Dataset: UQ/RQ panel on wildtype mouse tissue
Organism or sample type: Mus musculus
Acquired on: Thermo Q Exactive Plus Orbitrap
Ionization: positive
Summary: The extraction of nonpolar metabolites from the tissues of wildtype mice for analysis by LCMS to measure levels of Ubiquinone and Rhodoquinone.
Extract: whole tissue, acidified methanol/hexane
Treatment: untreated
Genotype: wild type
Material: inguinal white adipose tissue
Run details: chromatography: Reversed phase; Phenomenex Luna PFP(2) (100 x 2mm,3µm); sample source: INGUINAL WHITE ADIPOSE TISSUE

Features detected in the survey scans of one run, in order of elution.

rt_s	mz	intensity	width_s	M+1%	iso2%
392	698.655	1.5e4	11	-	-
393	888.773	2.0e4	2	-	-
393	827.589	2.1e4	6	-	-
393	825.591	1.8e4	10	-	-
393	970.740	1.7e4	19	-	-
394	944.729	2.7e4	14	-	-
394	635.456	2.1e4	79	-	-
394	887.651	3.5e4	4	-	-
394	813.606	3.5e4	13	-	-
394	793.575	2.6e4	14	-	-
394	967.705	2.5e4	11	-	-
394	659.531	2.2e4	46	-	-
394	688.530	2.1e4	107	-	-
394	723.511	1.8e4	7	-	-
394	743.536	1.7e4	12	-	-
394	807.583	1.6e4	6	-	-
394	975.733	1.6e4	17	-	-
394	987.718	1.6e4	16	-	-
394	960.724	1.5e4	15	-	-
395	645.449	2.7e4	4	-	-
395	902.725	2.2e4	13	-	-
395	853.632	2.0e4	9	-	-
395	952.703	1.7e4	14	-	-
395	800.580	1.7e4	8	-	-
396	694.636	2.3e4	21	-	-
396	838.622	2.1e4	4	-	-
396	829.617	1.7e4	17	-	-
396	949.686	4.4e4	26	53	-
396	851.740	2.5e4	6	-	-
396	636.590	2.3e4	12	-	-
396	745.535	1.5e4	5	-	-
397	843.725	2.9e4	20	-	-
397	639.421	2.9e4	29	-	-
397	942.716	2.8e4	4	-	-
397	953.714	2.6e4	22	-	-
397	654.605	2.3e4	20	-	-
397	861.624	2.3e4	24	-	-
397	773.573	2.3e4	9	-	-
397	665.633	1.9e4	14	-	-
397	954.732	1.7e4	17	-	-
